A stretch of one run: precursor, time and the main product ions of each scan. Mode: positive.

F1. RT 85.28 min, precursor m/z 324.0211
236.0713: 56 / 258.0499: 55 / 263.1216: 46 / 263.9706: 999 / 265.0466: 537 / 266.0974: 41 / 268.1339: 41 / 280.1727: 58 / 281.1531: 65 / 305.2754: 134 / 306.2733: 482 / 307.2477: 96

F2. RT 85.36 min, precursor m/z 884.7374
183.9885: 999 / 602.3730: 82 / 618.6791: 52 / 627.6881: 44 / 628.4707: 51 / 824.7272: 133 / 825.7307: 101 / 826.8329: 69 / 840.7797: 53 / 866.6609: 179 / 867.6249: 67

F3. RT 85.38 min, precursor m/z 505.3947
136.9756: 79 / 178.9982: 72 / 199.1279: 68 / 411.3844: 76 / 421.7126: 98 / 429.4327: 74 / 430.9793: 100 / 441.3355: 89 / 445.2347: 497 / 446.2969: 149 / 447.2091: 537 / 448.3456: 73 / 459.4634: 113 / 463.3517: 148 / 486.5952: 73 / 487.4229: 999 / 488.3369: 768 / 496.8843: 236

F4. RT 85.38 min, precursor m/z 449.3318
121.0989: 273 / 137.9988: 459 / 141.0301: 329 / 150.0252: 412 / 179.0243: 999 / 197.0335: 335 / 207.9676: 549 / 222.8645: 294 / 224.9756: 900 / 255.7735: 265 / 265.0034: 367 / 266.0036: 428 / 266.9818: 771 / 280.8604: 301 / 304.9420: 597 / 306.6936: 285 / 361.9880: 297 / 391.2207: 283

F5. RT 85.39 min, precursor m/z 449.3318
142.1422: 99 / 178.9795: 344 / 289.0646: 181 / 290.2299: 190 / 291.1903: 411 / 308.2719: 111 / 361.3097: 110 / 364.0921: 232 / 375.3325: 152 / 389.1439: 745 / 391.0508: 830 / 392.1180: 125 / 403.4967: 127 / 405.2909: 226 / 407.3087: 158 / 413.2937: 104 / 431.4149: 999 / 432.2786: 595

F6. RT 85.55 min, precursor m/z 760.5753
183.9795: 999 / 505.1866: 59 / 547.4006: 56 / 700.3905: 50 / 742.5258: 123 / 743.5640: 77

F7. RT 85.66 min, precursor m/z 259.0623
149.0851: 80 / 157.1471: 95 / 165.1504: 208 / 174.9671: 83 / 175.8763: 80 / 177.0280: 73 / 185.0370: 81 / 199.1095: 468 / 200.0732: 116 / 203.0789: 69 / 213.0217: 217 / 216.0154: 90 / 217.1824: 372 / 223.0917: 204 / 228.7924: 97 / 230.1347: 191 / 241.1141: 999 / 242.0390: 347

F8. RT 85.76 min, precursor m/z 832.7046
184.0049: 999 / 184.9935: 43 / 355.0598: 52 / 502.8045: 48 / 773.5909: 48 / 814.6224: 115 / 815.5533: 55

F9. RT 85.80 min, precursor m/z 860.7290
183.9893: 999 / 185.0553: 432 / 185.9270: 71 / 504.4121: 81 / 575.1583: 75 / 578.5945: 59 / 596.6155: 55 / 604.1895: 49 / 773.3624: 145 / 775.4824: 73 / 800.2538: 242 / 801.0155: 51 / 801.8495: 82 / 818.1239: 48 / 825.4343: 49 / 828.9022: 57 / 842.4896: 278 / 843.3625: 274

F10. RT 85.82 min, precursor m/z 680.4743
574.2670: 71 / 579.1760: 64 / 595.1796: 61 / 606.2331: 154 / 608.3699: 121 / 619.5117: 77 / 620.3554: 192 / 621.0615: 62 / 624.3207: 343 / 635.4963: 64 / 637.8762: 84 / 642.6943: 66 / 644.5269: 99 / 645.5992: 104 / 648.3466: 69 / 649.3616: 64 / 662.3451: 999 / 663.4432: 992

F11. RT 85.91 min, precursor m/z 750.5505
184.0712: 999 / 185.0747: 235 / 186.0750: 71 / 387.2845: 94 / 398.9908: 127 / 399.9919: 102 / 400.9923: 260

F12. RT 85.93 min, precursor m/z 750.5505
184.0283: 972 / 185.0546: 361 / 361.3435: 227 / 364.3134: 493 / 365.2951: 186 / 387.2055: 556 / 390.3686: 999 / 591.5702: 183 / 663.3615: 181 / 665.3798: 169 / 690.2571: 403 / 691.6830: 697 / 692.3516: 344 / 706.0074: 205 / 707.5165: 492 / 732.1033: 681 / 732.8463: 680 / 733.6173: 443

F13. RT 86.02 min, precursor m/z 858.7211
183.9796: 999 / 841.6476: 82

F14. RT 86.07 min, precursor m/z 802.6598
184.0144: 999 / 574.7657: 83 / 617.7568: 42 / 679.9365: 47 / 717.1996: 54 / 743.4434: 66 / 759.6704: 111 / 784.4774: 183 / 785.3197: 56

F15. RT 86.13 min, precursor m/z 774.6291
183.9911: 999 / 184.9665: 49 / 481.3885: 52 / 633.9001: 45 / 714.6599: 56 / 731.6842: 186 / 756.5891: 252 / 757.4989: 42

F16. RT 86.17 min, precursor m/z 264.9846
159.1037: 50 / 163.1030: 98 / 177.1644: 63 / 179.1497: 78 / 181.0468: 237 / 205.0280: 113 / 207.0744: 229 / 209.0472: 52 / 219.1948: 149 / 220.2104: 65 / 221.1534: 57 / 222.1296: 47 / 223.2116: 120 / 229.2107: 80 / 237.0732: 56 / 246.2802: 117 / 247.2056: 999 / 248.0388: 117

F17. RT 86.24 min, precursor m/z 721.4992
184.0416: 999 / 184.9226: 107 / 360.9870: 61 / 397.3281: 74 / 537.5938: 58 / 589.7355: 61 / 595.4248: 81 / 619.3655: 59 / 641.5829: 56 / 660.8840: 101 / 661.6503: 349 / 663.3514: 151 / 677.2621: 131 / 684.4877: 63 / 685.6053: 62 / 693.1664: 64 / 703.3506: 539 / 704.5052: 185

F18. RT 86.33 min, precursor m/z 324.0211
264.0247: 999 / 265.0030: 470 / 266.1346: 44 / 278.1675: 52 / 279.1138: 50 / 282.2664: 51 / 305.1934: 90 / 306.2241: 152 / 307.0916: 101

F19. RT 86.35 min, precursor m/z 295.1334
137.1487: 63 / 179.0058: 95 / 206.9910: 184 / 217.1096: 48 / 235.1439: 198 / 236.1277: 54 / 237.1333: 237 / 239.0870: 50 / 251.0206: 57 / 252.1230: 48 / 253.0150: 91 / 259.2184: 145 / 263.2490: 49 / 277.1765: 999 / 278.1719: 188

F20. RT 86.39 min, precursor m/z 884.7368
183.9987: 999 / 184.9234: 45 / 616.6272: 42 / 627.7028: 74 / 628.5739: 55 / 797.5406: 46 / 824.5244: 53 / 825.8335: 44 / 827.0619: 84 / 853.4199: 44 / 866.1725: 91 / 867.0889: 148 / 867.8840: 40

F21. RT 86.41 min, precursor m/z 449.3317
97.0999: 252 / 137.9993: 578 / 149.0244: 215 / 179.0249: 470 / 207.9640: 274 / 224.9761: 796 / 266.9839: 999 / 274.1616: 188 / 304.9419: 554 / 309.6703: 224 / 349.3400: 221

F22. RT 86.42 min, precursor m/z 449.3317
141.1733: 84 / 179.0217: 194 / 290.1085: 112 / 291.0992: 185 / 309.2468: 132 / 347.1993: 81 / 361.3316: 72 / 389.0542: 433 / 390.3071: 259 / 391.2181: 290 / 392.3881: 92 / 393.3614: 124 / 414.3041: 115 / 417.5097: 70 / 418.3148: 72 / 431.2379: 999 / 432.1649: 265 / 433.2380: 114

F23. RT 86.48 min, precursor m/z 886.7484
184.0529: 999 / 185.0810: 213 / 186.0555: 145 / 310.0447: 72 / 504.4991: 93 / 601.8247: 110 / 629.7504: 147 / 792.5599: 119 / 801.7123: 199 / 824.6713: 98 / 826.5975: 282 / 827.6171: 122 / 829.3916: 143 / 844.6874: 71 / 850.7032: 115 / 868.4692: 201 / 869.0698: 200 / 869.7273: 177

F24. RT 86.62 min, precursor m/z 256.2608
139.1288: 48 / 156.0803: 53 / 177.0928: 84 / 180.1398: 49 / 196.1793: 246 / 197.1586: 99 / 210.1347: 56 / 211.9263: 48 / 214.0787: 56 / 220.2320: 114 / 221.2167: 42 / 238.1489: 999 / 239.1588: 327

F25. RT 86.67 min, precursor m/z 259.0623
105.1317: 64 / 137.1234: 68 / 147.0568: 82 / 156.9486: 87 / 177.1881: 69 / 185.1279: 268 / 199.1367: 402 / 200.0185: 65 / 201.1674: 96 / 212.0579: 65 / 215.1480: 121 / 217.0121: 346 / 227.1797: 81 / 230.1482: 65 / 231.0781: 156 / 240.2640: 99 / 241.2359: 999 / 242.1273: 528

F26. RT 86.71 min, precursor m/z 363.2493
99.0618: 202 / 148.9559: 202 / 195.2181: 42 / 247.0448: 999 / 265.1989: 171 / 302.9800: 347 / 303.9037: 43 / 305.0385: 135 / 307.2159: 64 / 317.2595: 55 / 321.1479: 55 / 327.2362: 58 / 345.2413: 364 / 346.2225: 75

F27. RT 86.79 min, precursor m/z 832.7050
183.9594: 999 / 184.9639: 118 / 575.4082: 47 / 576.5497: 60 / 594.6564: 47 / 745.6324: 98 / 772.3701: 101 / 773.7438: 80 / 789.3179: 55 / 796.3370: 51 / 814.3544: 148 / 815.3906: 89 / 823.8931: 57

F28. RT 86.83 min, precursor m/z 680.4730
311.2392: 102 / 395.8090: 46 / 497.7992: 48 / 552.8043: 64 / 595.5912: 86 / 603.5424: 76 / 608.5670: 56 / 620.1301: 260 / 620.9867: 49 / 621.9934: 99 / 622.7356: 60 / 624.4269: 347 / 636.9238: 52 / 645.5406: 60 / 648.3649: 44 / 662.4624: 999 / 663.5684: 746 / 671.2596: 89

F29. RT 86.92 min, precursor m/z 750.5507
184.0711: 999 / 185.0745: 227 / 186.0754: 60 / 316.8988: 44 / 361.2687: 48 / 387.2851: 87 / 398.9897: 101 / 399.9921: 126 / 400.9925: 268

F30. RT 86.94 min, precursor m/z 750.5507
184.0580: 578 / 361.1655: 149 / 364.1993: 551 / 387.3127: 337 / 390.2825: 747 / 687.2922: 204 / 689.7781: 279 / 690.5068: 314 / 691.8933: 999 / 692.8344: 383 / 698.4689: 135 / 706.4708: 127 / 707.5577: 295 / 715.5762: 265 / 731.6030: 337 / 732.7008: 988 / 733.6580: 352 / 741.1963: 194

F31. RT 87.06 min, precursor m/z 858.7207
183.9468: 999 / 840.7317: 62 / 841.5371: 60 / 858.7170: 125

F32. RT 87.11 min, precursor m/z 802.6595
184.0068: 999 / 184.8741: 48 / 546.5333: 65 / 574.4729: 45 / 742.4185: 90 / 744.6138: 64 / 759.6572: 134 / 765.8551: 60 / 772.3086: 101 / 784.7190: 194 / 785.4572: 58 / 786.6207: 45

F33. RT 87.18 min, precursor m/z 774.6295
184.0143: 999 / 633.6042: 42 / 731.5624: 175 / 756.6714: 153 / 757.7070: 60

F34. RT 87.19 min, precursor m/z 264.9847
121.1290: 66 / 149.1351: 124 / 152.9727: 86 / 166.1012: 83 / 181.0575: 216 / 183.1034: 107 / 191.0147: 122 / 204.2533: 81 / 205.1382: 279 / 206.2340: 88 / 207.0886: 297 / 209.0639: 98 / 219.1443: 192 / 222.1722: 84 / 222.9558: 158 / 229.2237: 165 / 247.1980: 999 / 248.0363: 95

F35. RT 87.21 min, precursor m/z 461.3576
137.0709: 97 / 141.0981: 343 / 155.1487: 217 / 218.9737: 92 / 255.2092: 92 / 289.0397: 415 / 303.1681: 439 / 347.2144: 117 / 376.1763: 101 / 379.0912: 112 / 387.3251: 129 / 400.3357: 85 / 401.1636: 769 / 403.2223: 980 / 415.8109: 93 / 425.4454: 181 / 443.3324: 999 / 444.3298: 372

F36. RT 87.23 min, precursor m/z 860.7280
184.1164: 999 / 185.1300: 215 / 186.1359: 113 / 414.4658: 62 / 478.4345: 52 / 677.7299: 57 / 717.6049: 59 / 719.6426: 74 / 730.7849: 55 / 740.7203: 80 / 773.7321: 53 / 778.5964: 81 / 800.8052: 79 / 802.2469: 157 / 816.1617: 66 / 829.0197: 73 / 842.4747: 285 / 843.6406: 260

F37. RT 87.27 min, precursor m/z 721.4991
184.0149: 999 / 185.0188: 267 / 389.0437: 58 / 397.4886: 80 / 437.2280: 68 / 483.5879: 55 / 538.4940: 109 / 547.2646: 60 / 603.1804: 53 / 615.4858: 53 / 623.6171: 111 / 661.4296: 483 / 663.0405: 104 / 677.2767: 59 / 685.5786: 99 / 702.9142: 289 / 703.7407: 464 / 705.6132: 108

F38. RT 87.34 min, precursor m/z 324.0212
263.9646: 999 / 264.9247: 460 / 266.1726: 85 / 305.2899: 104 / 306.0893: 253 / 307.1952: 103

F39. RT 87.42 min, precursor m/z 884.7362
183.9585: 999 / 602.5112: 50 / 627.4181: 44 / 628.3313: 42 / 799.6208: 42 / 824.5131: 70 / 825.5522: 95 / 826.9075: 43 / 866.2231: 94 / 867.0431: 106 / 867.7467: 126

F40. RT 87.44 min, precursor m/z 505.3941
350.1371: 61 / 378.2889: 82 / 392.8691: 81 / 403.3120: 84 / 417.1838: 151 / 420.0966: 88 / 428.2874: 84 / 443.7202: 110 / 445.2028: 282 / 446.0579: 186 / 447.1729: 285 / 448.2963: 111 / 463.2534: 90 / 469.4476: 106 / 487.4208: 999 / 488.3908: 434 / 496.2636: 170 / 497.0573: 304

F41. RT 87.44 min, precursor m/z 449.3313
95.0844: 337 / 137.9990: 547 / 150.0243: 528 / 160.9771: 301 / 161.9987: 427 / 179.0250: 924 / 224.9768: 999 / 265.9793: 376 / 266.0062: 431 / 266.9840: 865 / 288.1103: 307 / 304.9439: 406 / 312.9408: 324 / 314.2409: 275 / 318.7769: 303 / 365.8896: 281 / 391.2188: 308 / 415.4615: 374

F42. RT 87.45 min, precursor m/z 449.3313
290.2804: 180 / 291.2708: 161 / 333.2072: 112 / 349.0151: 131 / 353.1147: 92 / 367.1797: 97 / 377.3125: 129 / 389.1189: 480 / 391.2232: 450 / 393.2654: 142 / 405.3260: 146 / 407.1126: 101 / 408.2916: 156 / 413.2968: 81 / 431.4178: 999 / 432.2942: 326 / 433.4116: 96 / 440.3036: 136

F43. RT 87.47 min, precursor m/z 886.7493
184.0635: 999 / 602.7563: 172 / 629.3674: 151 / 630.6796: 213 / 798.2312: 171 / 801.4255: 160 / 812.7906: 119 / 814.9385: 189 / 824.5051: 153 / 826.5090: 522 / 827.4291: 330 / 828.6904: 264 / 836.3354: 123 / 842.2966: 118 / 844.8491: 121 / 867.8075: 266 / 868.6052: 537 / 869.5386: 654

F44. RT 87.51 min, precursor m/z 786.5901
183.9779: 999 / 460.0433: 43 / 560.7006: 64 / 727.2417: 54 / 743.0829: 103 / 768.7191: 222 / 769.5663: 58 / 777.0901: 72

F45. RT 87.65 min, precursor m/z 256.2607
149.1132: 42 / 150.1697: 62 / 158.1453: 45 / 170.1512: 45 / 181.1013: 64 / 196.1582: 357 / 197.0610: 162 / 198.2234: 259 / 210.0453: 69 / 212.1454: 67 / 213.1754: 59 / 214.1070: 117 / 220.2562: 225 / 221.2183: 82 / 228.2487: 118 / 238.2213: 999 / 239.1364: 683

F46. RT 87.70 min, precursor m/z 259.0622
90.0410: 177 / 121.0946: 177 / 135.0762: 81 / 157.1406: 133 / 175.1231: 338 / 181.0074: 68 / 196.1201: 73 / 198.1168: 167 / 199.1306: 221 / 201.1831: 72 / 213.1643: 171 / 214.9674: 192 / 215.9826: 72 / 216.9476: 437 / 231.0997: 141 / 232.0863: 126 / 240.9732: 999 / 242.2033: 354

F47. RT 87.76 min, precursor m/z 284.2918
114.0884: 71 / 133.0005: 153 / 134.1281: 81 / 149.1688: 80 / 166.1392: 197 / 211.1701: 120 / 224.2258: 617 / 226.1661: 151 / 236.1780: 184 / 242.0917: 263 / 248.1133: 271 / 252.1092: 334 / 256.3056: 124 / 264.2473: 75 / 266.1452: 958 / 267.2138: 999 / 268.7471: 175 / 274.7500: 123

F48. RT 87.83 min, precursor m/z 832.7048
183.9659: 999 / 355.1327: 72 / 472.9119: 45 / 607.4609: 61 / 719.5566: 44 / 745.5491: 176 / 759.6935: 50 / 772.5100: 72 / 773.4541: 130 / 774.7329: 104 / 789.5447: 74 / 814.4298: 104 / 815.2758: 119

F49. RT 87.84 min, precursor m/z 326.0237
264.8595: 81 / 265.9377: 999 / 266.9661: 343 / 307.2782: 71 / 308.2214: 154

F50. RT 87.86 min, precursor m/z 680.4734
312.2561: 62 / 397.1970: 73 / 430.1897: 76 / 444.1654: 65 / 478.1149: 81 / 529.0009: 76 / 550.5032: 76 / 552.6376: 97 / 594.7333: 103 / 595.7495: 147 / 598.6384: 86 / 620.2804: 416 / 622.0887: 217 / 624.3875: 444 / 635.2160: 71 / 662.4951: 853 / 663.4824: 999 / 671.6589: 157

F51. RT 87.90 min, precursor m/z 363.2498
99.0741: 267 / 148.9368: 187 / 195.2165: 92 / 247.0270: 999 / 265.1327: 141 / 303.0930: 345 / 305.1320: 276 / 321.1585: 46 / 345.1982: 301 / 346.1729: 83

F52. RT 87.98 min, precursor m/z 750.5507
184.0710: 999 / 185.0746: 189 / 186.0751: 71 / 387.2844: 71 / 398.9905: 124 / 399.9921: 111 / 400.9918: 214

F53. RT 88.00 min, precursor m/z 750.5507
184.0423: 701 / 364.3452: 657 / 387.3375: 396 / 390.2701: 857 / 392.1967: 302 / 565.6166: 187 / 609.5764: 247 / 662.6719: 161 / 687.4453: 168 / 690.4308: 604 / 691.4614: 230 / 692.0801: 500 / 692.8623: 248 / 707.5933: 303 / 714.6125: 309 / 731.8024: 259 / 732.6200: 999 / 733.4476: 292

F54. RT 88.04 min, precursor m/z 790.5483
184.1253: 183 / 591.4153: 803 / 605.6172: 478 / 607.6648: 202 / 649.4434: 299 / 702.8162: 139 / 717.8363: 182 / 726.8776: 137 / 730.5641: 477 / 731.5938: 865 / 732.2490: 354 / 742.4752: 157 / 747.4958: 251 / 748.4299: 293 / 750.3643: 154 / 772.6777: 999 / 773.4689: 635 / 781.1987: 141

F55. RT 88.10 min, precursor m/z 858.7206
183.9899: 999 / 841.4187: 113

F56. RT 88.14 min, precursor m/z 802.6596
183.9672: 999 / 546.4373: 85 / 560.3449: 49 / 714.8173: 43 / 742.3789: 113 / 743.5874: 78 / 744.3038: 47 / 784.4364: 143 / 785.4363: 127

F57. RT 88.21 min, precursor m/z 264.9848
149.0425: 86 / 153.1020: 80 / 165.1218: 42 / 173.0996: 76 / 175.0553: 42 / 177.1216: 45 / 181.0986: 179 / 189.2343: 52 / 201.0670: 48 / 205.1104: 197 / 206.9717: 232 / 219.2504: 41 / 222.1514: 89 / 223.1516: 87 / 229.1865: 77 / 246.3058: 62 / 247.1689: 999 / 248.1833: 135

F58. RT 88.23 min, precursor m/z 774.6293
183.9564: 999 / 714.7050: 45 / 731.6718: 205 / 756.7000: 175 / 757.6569: 48

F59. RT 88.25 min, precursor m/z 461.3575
141.1703: 246 / 155.2040: 111 / 289.1097: 280 / 303.2224: 162 / 307.2256: 144 / 308.2249: 79 / 321.2941: 111 / 387.2792: 76 / 400.3944: 101 / 401.3100: 332 / 402.2629: 78 / 403.1989: 736 / 405.3132: 128 / 417.0356: 98 / 418.2107: 84 / 443.3450: 999 / 444.3169: 390 / 452.4428: 238

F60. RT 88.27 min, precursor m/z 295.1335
157.0780: 70 / 177.1873: 52 / 179.0541: 87 / 195.1541: 63 / 205.1511: 54 / 207.0937: 251 / 221.1065: 73 / 235.1156: 164 / 237.0753: 435 / 239.1412: 55 / 249.1841: 185 / 253.1667: 124 / 259.1437: 90 / 263.1700: 49 / 267.1514: 57 / 277.1743: 999 / 278.1302: 135

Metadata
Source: Homo sapiens
Mass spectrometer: LTQ Orbitrap Velos
Sample: method: lipidomics LC-MS/MS, positive mode, C18 column, LTQ Orbitrap Velos; strain: Calu-3; treatment: pandemic H1N1 influenza virus (Cal04); extract: MPLEx chloroform/methanol, organic phase (lipids); material: cultured lung cells, lipid extract; time: 12 h
Title: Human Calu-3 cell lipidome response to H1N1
